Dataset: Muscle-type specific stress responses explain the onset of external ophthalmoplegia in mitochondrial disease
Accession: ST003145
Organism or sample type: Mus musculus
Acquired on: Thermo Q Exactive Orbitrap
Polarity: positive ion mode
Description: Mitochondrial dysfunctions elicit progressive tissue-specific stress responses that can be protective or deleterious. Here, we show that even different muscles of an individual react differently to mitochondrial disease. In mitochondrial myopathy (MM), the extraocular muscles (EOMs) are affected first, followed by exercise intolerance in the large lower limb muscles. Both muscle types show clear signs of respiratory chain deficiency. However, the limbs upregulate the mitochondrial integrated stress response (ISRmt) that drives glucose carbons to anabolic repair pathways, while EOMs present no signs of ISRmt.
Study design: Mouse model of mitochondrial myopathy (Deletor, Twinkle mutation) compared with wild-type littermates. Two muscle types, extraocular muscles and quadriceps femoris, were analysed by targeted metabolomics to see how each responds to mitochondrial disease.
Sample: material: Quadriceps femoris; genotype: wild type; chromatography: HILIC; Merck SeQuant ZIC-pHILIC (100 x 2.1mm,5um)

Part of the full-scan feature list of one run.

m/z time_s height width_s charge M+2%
452.699 576 3.4e5 14 - -
391.977 576 3.3e5 7 - -
130.159 576 3.0e5 26 - -
280.828 576 2.9e5 15 - -
285.156 576 2.4e5 7 - -
202.180 576 2.4e5 22 - -
454.697 576 2.3e5 10 - -
151.097 576 2.1e5 9 - -
288.007 576 1.7e5 10 - -
174.896 576 1.6e5 10 - -
333.889 577 2.8e6 10 1 27
433.846 577 1.3e6 12 - -
395.890 577 1.2e6 10 - -
176.867 577 7.9e5 12 - -
56.050 577 7.1e5 13 - -
495.846 577 6.1e5 9 - -
176.883 577 6.1e5 15 - -
352.991 577 5.8e5 8 - -
589.297 577 5.3e5 9 2 -
533.802 577 5.0e5 9 - -
236.838 577 5.0e5 15 - -
371.845 577 4.4e5 9 - -
516.698 577 2.8e5 9 - -
397.888 577 2.7e5 9 - -
377.791 577 2.6e5 13 - -
497.844 577 2.5e5 10 - -
189.087 577 2.4e5 10 - -
358.197 577 1.6e5 7 - -
477.747 577 1.5e5 8 - -
178.107 577 1.5e5 8 - -
370.754 578 1.9e6 16 - -
191.103 578 1.2e6 8 - -
401.214 578 1.0e6 13 1 -
214.091 578 9.2e5 31 - -
640.699 578 5.2e5 17 - -
222.112 578 4.8e5 22 - -
232.041 578 4.7e5 20 - -
251.944 578 3.4e5 10 - -
243.074 578 2.3e5 8 - -
740.653 578 1.7e5 9 - -
176.812 578 1.6e5 9 - -
473.800 578 1.6e5 10 - -
227.114 578 1.4e5 10 - -
372.752 579 8.3e5 13 - -
440.786 579 6.6e5 30 - -
332.147 579 4.6e5 8 - -
389.856 579 4.3e5 8 - -
514.700 579 4.1e5 14 - -
207.918 579 4.1e5 10 - -
239.139 579 4.1e5 27 - -
256.131 579 3.6e5 12 - -
146.081 579 3.3e5 15 - -
738.656 579 3.2e5 14 - -
144.982 579 3.0e5 19 - -
277.095 579 2.8e5 14 - -
217.107 579 2.0e5 15 - -
84.044 579 2.0e5 8 - -
214.099 579 1.9e5 12 - -
542.741 579 1.6e5 8 - -
78.956 579 1.5e5 8 - -
59.061 580 1.3e6 30 - -
176.868 580 9.5e5 14 - -
261.048 580 4.3e5 8 - -
578.698 580 3.4e5 16 - -
225.131 580 3.0e5 21 - -
112.087 580 2.4e5 7 - -
535.800 580 2.3e5 10 - -
243.981 580 2.3e5 10 - -
176.938 580 2.2e5 12 - -
113.107 580 2.0e5 9 - -
776.611 580 2.0e5 7 - -
642.698 580 1.7e5 8 - -
162.900 580 1.6e5 9 - -
229.155 580 1.5e5 10 - -
130.086 580 1.3e5 6 - -
256.093 581 1.8e6 8 - -
60.081 581 1.2e6 5 - -
176.869 581 9.3e5 7 - -
129.066 581 3.6e5 9 - -
176.886 581 3.0e5 7 - -
315.791 581 2.7e5 12 - -
223.093 581 1.7e5 9 - -
380.784 583 2.7e5 14 - -
194.118 584 4.9e5 26 - -
301.616 584 2.4e5 7 - -
158.154 584 2.0e5 14 - -
180.878 584 1.9e5 6 - -
247.129 584 1.6e5 6 - -
329.005 584 1.4e5 9 - -
203.223 585 7.5e5 21 - -
257.065 585 2.6e5 8 - -
94.933 585 2.4e5 12 - -
212.852 585 2.3e5 10 - -
137.046 585 1.7e5 14 - -
170.058 585 1.6e5 5 - -
198.185 585 1.3e5 8 - -
247.140 586 1.4e6 7 - -
439.802 586 1.3e6 6 - -
395.812 586 8.2e5 6 - -
501.803 586 7.0e5 5 - -
397.810 586 5.6e5 3 - -
171.149 586 5.1e5 26 - -
275.124 586 4.7e5 7 - -
441.800 586 4.5e5 5 - -
539.759 586 4.3e5 5 - -
358.948 586 3.8e5 6 - -
601.759 586 3.7e5 6 - -
507.154 586 3.4e5 5 - -
495.978 586 1.8e5 3 - -
283.879 587 1.9e6 6 - -
401.846 587 1.5e6 6 - -
341.844 587 1.5e6 6 - -
553.169 587 1.4e6 6 - -
230.922 587 1.1e6 6 - -
334.022 587 6.9e5 5 - -
564.816 587 6.1e5 6 - -
285.877 587 4.5e5 5 - -
403.844 587 4.3e5 6 - -
247.922 587 3.9e5 5 - -
383.835 587 3.4e5 7 - -
503.800 587 3.1e5 5 - -
172.116 587 2.4e5 16 - -
303.888 587 2.3e5 5 - -
61.084 587 1.6e5 6 - -
245.924 588 2.7e6 8 - -
459.036 588 2.6e6 6 - -
464.861 588 1.9e6 6 - -
527.875 588 1.9e6 6 - -
408.894 588 1.9e6 6 - -
420.870 588 1.4e6 6 - -
301.890 588 1.1e6 6 - -
410.891 588 4.9e5 6 - -
236.992 588 4.5e5 6 - -
446.850 588 4.3e5 7 - -
136.022 588 4.1e5 27 - -
98.984 588 3.2e5 7 - -
202.933 588 2.6e5 7 - -
446.159 588 2.4e5 7 - -
284.107 590 1.4e6 9 - -
421.081 590 1.4e6 7 - -
125.000 590 1.2e6 8 - -
614.934 590 1.1e6 7 - -
328.946 590 1.1e6 7 - -
491.916 590 9.7e5 6 - -
616.930 590 5.9e5 5 - -
546.095 590 5.5e5 6 - -
262.103 590 5.1e5 5 - -
370.938 590 3.7e5 6 - -
257.670 590 2.6e5 7 - -
245.081 590 2.4e5 8 - -
292.212 590 2.0e5 16 - -
147.113 590 2.0e5 15 - -
576.978 591 2.8e6 8 1 34
259.108 591 1.4e6 8 - -
61.040 591 1.4e6 51 - -
64.526 591 7.6e5 8 - -
58.065 591 7.4e5 10 - -
533.909 591 6.6e5 6 - -
495.953 591 5.7e5 9 - -
739.947 591 5.6e5 5 - -
703.989 591 4.7e5 5 - -
58.064 591 4.0e5 10 - -
273.119 591 2.8e5 12 - -
59.073 591 2.7e5 6 - -
155.154 591 2.0e5 10 - -
59.072 591 1.8e5 8 - -
184.073 592 2.2e6 10 - -
104.107 592 1.5e6 8 - -
701.992 592 1.2e6 6 - -
86.096 592 5.1e5 7 - -
255.145 592 5.1e5 6 - -
163.133 592 2.6e5 15 - -
131.118 592 1.9e5 13 - -
90.091 593 2.0e5 22 - -
789.050 594 1.8e6 9 - -
726.543 594 9.0e5 6 1 -
251.023 594 6.5e5 6 - -
620.967 594 5.9e5 8 - -
59.890 594 5.3e5 7 - -
543.015 594 5.1e5 6 - -
332.982 594 4.8e5 9 - -
164.978 594 4.5e5 7 - -
59.889 594 3.1e5 6 - -
768.121 595 1.3e6 6 - -
389.179 595 1.1e6 5 - -
126.012 595 6.3e5 6 - -
751.095 597 1.7e6 7 - -
643.107 597 1.3e6 8 - -
72.055 597 1.2e6 5 - -
395.073 597 9.1e5 6 - -
562.082 597 7.2e5 7 - -
454.094 597 4.7e5 6 - -
127.019 598 1.8e6 17 - -
348.070 598 1.7e6 9 - -
55.673 598 6.3e5 8 - -
261.145 599 2.0e6 9 - -
252.035 599 1.4e6 8 - -
590.114 599 7.8e5 7 - -
295.026 599 7.8e5 13 - -
757.149 600 1.6e6 8 - -
